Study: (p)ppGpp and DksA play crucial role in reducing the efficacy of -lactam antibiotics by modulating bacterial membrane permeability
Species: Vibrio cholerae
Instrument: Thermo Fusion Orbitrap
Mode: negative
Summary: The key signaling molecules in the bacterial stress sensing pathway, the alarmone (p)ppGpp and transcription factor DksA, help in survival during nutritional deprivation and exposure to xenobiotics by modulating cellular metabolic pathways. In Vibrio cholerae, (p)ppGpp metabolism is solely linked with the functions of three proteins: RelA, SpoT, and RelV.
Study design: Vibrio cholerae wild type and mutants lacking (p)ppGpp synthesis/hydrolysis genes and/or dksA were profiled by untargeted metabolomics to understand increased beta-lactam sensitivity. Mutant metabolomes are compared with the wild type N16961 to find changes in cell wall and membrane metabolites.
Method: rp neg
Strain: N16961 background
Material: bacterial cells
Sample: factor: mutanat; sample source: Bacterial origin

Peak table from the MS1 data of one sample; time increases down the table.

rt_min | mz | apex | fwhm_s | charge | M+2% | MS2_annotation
9.86 | 655.001 | 4.0e4 | 37 | - | - |
9.92 | 266.104 | 2.1e5 | 5 | - | - |
9.98 | 215.165 | 2.5e5 | 5 | - | - |
9.98 | 251.132 | 9.1e4 | 7 | - | - | C11H23O4S-
9.98 | 850.483 | 7.1e4 | 36 | 1 | - |
10.04 | 233.155 | 4.0e5 | 7 | - | - |
10.04 | 440.242 | 2.0e5 | 7 | - | - | C19H39NO8P-
10.07 | 295.138 | 7.1e4 | 16 | - | - |
10.10 | 714.508 | 3.8e6 | 34 | - | - |
10.10 | 782.496 | 2.9e5 | 34 | 1 | - | C40H74NNaO10P-
10.10 | 686.477 | 1.1e5 | 36 | 1 | - |
10.13 | 283.138 | 1.5e5 | 9 | 1 | - |
10.13 | 293.180 | 1.1e5 | 9 | - | - | C14H29O4S-
10.13 | 313.239 | 9.2e4 | 7 | - | - |
10.16 | 481.257 | 8.0e4 | 36 | 1 | - | LPG 16:1, C22H43O9P [M-H]-
10.19 | 715.512 | 1.6e6 | 34 | - | - |
10.19 | 716.524 | 9.6e5 | 30 | - | - |
10.19 | 422.232 | 1.5e5 | 11 | 1 | - | LPE 14:1, C19H38NO7P [M-H]-
10.19 | 718.530 | 9.5e4 | 30 | - | - |
10.19 | 80.975 | 8.3e4 | 297 | - | - |
10.19 | 784.512 | 7.8e4 | 34 | 1 | - |
10.19 | 466.258 | 6.6e4 | 7 | - | - | C21H41NO8P-
10.22 | 241.181 | 2.5e5 | 5 | - | - | C14H25O3-
10.22 | 704.488 | 4.2e4 | 28 | 1 | - |
10.27 | 350.125 | 7.7e4 | 9 | 1 | - |
10.27 | 980.664 | 6.0e4 | 9 | 1 | - |
10.27 | 401.123 | 5.6e4 | 7 | - | - |
10.30 | 265.148 | 7.2e7 | 7 | 1 | 5 |
10.30 | 333.135 | 5.9e5 | 9 | 1 | 4 |
10.30 | 307.159 | 1.1e5 | 9 | 1 | - |
10.30 | 553.285 | 8.9e4 | 7 | 1 | - | C24H50NaO8S2-
10.30 | 266.301 | 5.4e4 | 7 | - | - |
10.30 | 264.002 | 5.1e4 | 7 | - | - |
10.30 | 66.412 | 3.9e4 | 7 | - | - |
10.39 | 250.145 | 1.6e5 | 5 | - | - |
10.42 | 297.153 | 1.2e7 | 11 | 1 | 4 | C16H25O3S-
10.42 | 365.141 | 2.1e5 | 11 | 1 | 3 | C17H26NaO5S-
10.42 | 309.153 | 1.3e5 | 21 | 1 | - | C17H25O3S-
10.42 | 265.187 | 1.1e5 | 12 | - | - |
10.45 | 276.161 | 3.4e5 | 5 | - | - |
10.48 | 717.472 | 4.3e5 | 21 | 1 | - | PG 32:2, C38H71O10P [M-H]-
10.48 | 243.197 | 3.1e5 | 5 | - | - |
10.51 | 719.487 | 1.7e6 | 37 | 1 | 8 | PG 32:1, C38H73O10P [M-H]-
10.51 | 424.247 | 1.1e6 | 7 | 1 | 3 |
10.51 | 717.527 | 4.1e5 | 23 | - | - |
10.51 | 455.242 | 1.3e5 | 9 | 1 | - | LPG 14:0, C20H41O9P [M-H]-
10.51 | 473.283 | 6.6e4 | 12 | 1 | - |
10.51 | 492.235 | 4.8e4 | 7 | - | - |
10.51 | 267.197 | 4.4e4 | 11 | - | - |
10.54 | 450.263 | 3.7e6 | 14 | 1 | - |
10.54 | 297.244 | 6.7e4 | 7 | - | - |
10.60 | 309.174 | 8.3e6 | 7 | 1 | - | C14H29O5S-
10.60 | 377.162 | 1.0e5 | 7 | - | - |
10.60 | 691.456 | 1.0e5 | 35 | 1 | - | PG 30:1, C36H69O10P [M-H]-
10.60 | 756.480 | 8.5e4 | 30 | 1 | 13 |
10.60 | 643.435 | 5.3e4 | 37 | 1 | - |
10.63 | 279.164 | 1.4e5 | 12 | 1 | - |
10.66 | 269.212 | 1.5e6 | 5 | 1 | - |
10.66 | 321.174 | 1.3e5 | 7 | 1 | - | C15H29O5S-
10.66 | 762.439 | 5.6e4 | 9 | 1 | - |
10.69 | 323.169 | 1.5e5 | 18 | 1 | - | C18H27O3S-
10.69 | 455.242 | 1.1e5 | 7 | - | - |
10.72 | 311.169 | 2.5e7 | 14 | 1 | 4 | C17H27O3S-
10.72 | 379.156 | 2.4e5 | 12 | 1 | 4 | C18H28NaO5S-
10.75 | 353.200 | 3.3e6 | 9 | 1 | 4 |
10.75 | 275.169 | 4.0e5 | 9 | 1 | 4 | C14H27O3S-
10.75 | 311.103 | 4.2e4 | 16 | - | - |
10.78 | 362.247 | 1.1e5 | 7 | 1 | - |
10.86 | 397.227 | 1.6e6 | 7 | 1 | 4 |
10.86 | 421.227 | 1.5e6 | 7 | 1 | 4 |
10.86 | 688.492 | 1.4e6 | 35 | 1 | 9 |
10.86 | 407.221 | 5.3e4 | 16 | - | - |
10.89 | 481.257 | 1.1e6 | 7 | 1 | 4 | LPG 16:1, C22H43O9P [M-H]-
10.89 | 452.278 | 5.7e5 | 5 | 1 | - | LPE 16:0, C21H44NO7P [M-H]-
10.92 | 686.477 | 9.3e5 | 14 | 1 | - |
10.92 | 441.253 | 6.7e5 | 7 | 1 | 4 |
10.95 | 662.477 | 5.3e6 | 21 | 1 | 9 | PE 30:0, C35H70NO8P [M-H]-
10.95 | 730.464 | 1.6e5 | 25 | 1 | 10 | C36H70NNaO10P-
10.98 | 485.279 | 2.3e5 | 7 | 1 | - |
11.01 | 293.179 | 1.2e7 | 7 | 1 | 4 | C14H29O4S-
11.01 | 361.167 | 3.9e4 | 7 | - | - |
11.04 | 529.305 | 7.8e4 | 9 | 1 | - |
11.07 | 452.278 | 8.5e6 | 7 | 1 | 3 |
11.07 | 520.266 | 1.7e5 | 7 | - | - |
11.07 | 271.228 | 1.5e5 | 7 | - | - |
11.07 | 778.470 | 8.0e4 | 5 | 1 | - |
11.13 | 325.184 | 1.6e7 | 16 | 1 | 4 | C18H29O3S-
11.13 | 337.184 | 4.2e4 | 27 | 1 | - |
11.16 | 690.508 | 2.1e5 | 12 | 1 | - | PE 32:0, C37H74NO8P [M-H]-
11.16 | 393.172 | 1.8e5 | 12 | 1 | - |
11.16 | 742.540 | 1.4e5 | 39 | 1 | 12 |
11.22 | 478.294 | 5.4e6 | 7 | 1 | 4 |
11.22 | 546.282 | 1.9e5 | 7 | - | - |
11.25 | 297.244 | 1.4e5 | 7 | - | - |
11.28 | 686.477 | 6.7e5 | 16 | - | - |
11.28 | 747.519 | 4.5e5 | 25 | 1 | 11 | PG 34:1, C40H77O10P [M-H]-
11.28 | 658.446 | 9.3e4 | 9 | 1 | - | PE 30:2, C35H66NO8P [M-H]-
11.28 | 645.451 | 4.3e4 | 45 | 1 | - |
11.31 | 634.446 | 2.7e5 | 12 | 1 | 7 | PE 28:0, C33H66NO8P [M-H]-
11.31 | 271.228 | 8.1e4 | 7 | - | - |
11.40 | 688.493 | 5.9e6 | 28 | 1 | 9 |
11.40 | 337.206 | 9.2e5 | 9 | 1 | - |
11.40 | 756.480 | 2.2e5 | 30 | 1 | - |
11.40 | 409.236 | 1.6e5 | 7 | 1 | - |
11.45 | 449.312 | 6.6e4 | 7 | - | - |
11.48 | 339.200 | 5.5e6 | 18 | 1 | 5 |
11.48 | 483.273 | 2.4e6 | 9 | 1 | 4 | LPG 16:0, C22H45O9P [M-H]-
11.51 | 492.310 | 1.1e5 | 7 | 1 | - |
11.54 | 691.501 | 7.9e4 | 23 | 1 | - |
11.54 | 407.188 | 4.3e4 | 21 | - | - |
11.57 | 660.461 | 3.6e5 | 16 | 1 | 4 |
11.60 | 259.001 | 6.7e4 | 75 | - | - |
11.60 | 144.923 | 6.1e4 | 34 | - | - |
11.60 | 435.252 | 4.9e4 | 9 | - | - |
11.60 | 68.996 | 4.8e4 | 142 | - | - |
11.60 | 134.895 | 4.1e4 | 27 | - | - |
11.63 | 115.921 | 8.1e5 | 52 | - | - |
11.63 | 381.232 | 5.3e5 | 9 | 1 | 4 |
11.63 | 130.944 | 4.8e5 | 52 | - | - |
11.63 | 100.933 | 4.7e5 | 50 | - | - |
11.63 | 116.928 | 4.0e5 | 71 | - | - |
11.63 | 132.923 | 1.4e5 | 53 | - | - |
11.63 | 116.921 | 9.9e4 | 48 | - | - |
11.63 | 353.143 | 6.8e4 | 7 | - | - |
11.63 | 131.944 | 5.9e4 | 36 | - | - |
11.63 | 101.934 | 4.8e4 | 53 | - | - |
11.63 | 253.217 | 4.5e4 | 9 | - | - |
11.63 | 117.928 | 4.3e4 | 69 | - | - |
11.63 | 440.151 | 4.0e4 | 9 | - | - |
11.66 | 226.995 | 5.4e4 | 78 | - | - |
11.70 | 745.503 | 1.2e6 | 27 | 1 | - | PG 34:2, C40H75O10P [M-H]-
11.70 | 693.471 | 8.2e5 | 27 | 1 | 9 |
11.70 | 375.275 | 1.2e5 | 7 | 1 | - |
11.70 | 773.534 | 9.6e4 | 50 | 1 | 12 | PG 36:2, C42H79O10P [M-H]-
11.70 | 110.976 | 8.9e4 | 37 | - | - |
11.70 | 702.508 | 6.2e4 | 25 | 1 | - |
11.72 | 509.289 | 1.6e6 | 9 | 1 | 5 |
11.72 | 787.475 | 4.1e4 | 21 | 1 | - |
11.75 | 158.978 | 1.7e5 | 71 | 1 | - |
11.75 | 176.998 | 5.4e4 | 101 | - | - |
11.75 | 130.992 | 4.4e4 | 84 | - | - |
11.75 | 209.004 | 4.1e4 | 73 | - | - |
11.75 | 144.992 | 3.8e4 | 103 | - | - |
11.78 | 194.989 | 5.0e4 | 78 | - | - |
11.81 | 714.508 | 1.9e6 | 20 | 1 | - | PE 34:2, C39H74NO8P [M-H]-
11.81 | 716.525 | 5.4e5 | 23 | 1 | 9 |
11.81 | 425.258 | 1.6e5 | 10 | 1 | - |
11.81 | 782.496 | 1.1e5 | 21 | 1 | - | C40H74NNaO10P-
11.81 | 844.467 | 4.5e4 | 16 | 1 | - |
11.84 | 146.961 | 9.8e4 | 32 | - | - |
11.87 | 174.956 | 1.6e6 | 34 | 1 | 1 |
11.87 | 304.914 | 2.0e5 | 21 | 1 | - |
11.90 | 288.937 | 4.8e4 | 27 | 1 | - |
11.90 | 162.839 | 4.7e4 | 20 | - | - |
11.90 | 166.924 | 4.2e4 | 29 | - | - |
11.93 | 160.842 | 5.7e4 | 18 | - | - |
11.96 | 242.944 | 3.4e5 | 37 | 1 | 2 |
11.96 | 164.927 | 1.3e5 | 29 | - | - |
11.96 | 174.829 | 1.0e5 | 16 | - | - |
11.96 | 372.902 | 9.1e4 | 21 | - | - |
11.96 | 440.889 | 8.5e4 | 23 | 1 | - |
11.96 | 136.872 | 7.8e4 | 18 | - | - |
11.96 | 174.827 | 5.3e4 | 16 | 1 | 53 |
11.96 | 321.904 | 4.0e4 | 21 | - | - |
11.96 | 198.923 | 4.0e4 | 34 | - | - |
11.99 | 170.833 | 4.9e5 | 14 | 1 | 50 |
11.99 | 168.836 | 3.1e5 | 16 | - | - |
11.99 | 191.946 | 2.0e5 | 34 | - | - |
11.99 | 180.862 | 7.1e4 | 20 | - | - |
11.99 | 134.875 | 6.0e4 | 18 | - | - |
11.99 | 197.852 | 6.0e4 | 14 | - | - |
11.99 | 178.865 | 5.7e4 | 20 | - | - |
11.99 | 232.915 | 5.2e4 | 30 | - | - |
11.99 | 508.877 | 4.5e4 | 28 | - | - |
11.99 | 195.855 | 4.3e4 | 16 | - | - |
12.02 | 154.933 | 4.3e4 | 32 | - | - |
12.02 | 300.902 | 3.9e4 | 25 | - | - |
12.05 | 310.931 | 1.6e5 | 39 | 1 | - |
12.05 | 119.947 | 1.0e5 | 85 | - | - |
12.05 | 226.966 | 6.3e4 | 53 | 1 | - |
12.05 | 327.921 | 5.2e4 | 36 | - | - |
12.05 | 395.909 | 4.7e4 | 32 | - | - |
12.08 | 378.919 | 1.2e5 | 35 | 1 | - |
12.08 | 259.934 | 8.7e4 | 36 | - | - |
12.08 | 543.213 | 3.8e4 | 30 | 1 | - |
12.11 | 215.922 | 4.3e4 | 30 | - | - |
12.11 | 238.932 | 3.9e4 | 59 | - | - |
12.14 | 446.906 | 5.5e4 | 37 | - | - |
12.20 | 265.951 | 4.1e4 | 66 | - | - |
12.32 | 316.948 | 8.8e4 | 60 | 1 | - |
12.32 | 333.938 | 3.9e4 | 53 | - | - |
12.35 | 248.961 | 1.6e5 | 60 | - | - |
12.35 | 384.936 | 4.6e4 | 50 | - | - |
12.37 | 128.959 | 5.0e4 | 36 | - | - |
12.55 | 230.956 | 4.7e4 | 55 | - | - |
12.55 | 146.939 | 3.9e4 | 53 | - | - |
12.73 | 111.020 | 4.9e4 | 61 | - | - |
12.79 | 132.868 | 6.1e4 | 69 | - | - |
12.82 | 93.008 | 5.1e4 | 25 | - | - |
13.02 | 96.960 | 4.9e4 | 25 | - | - |
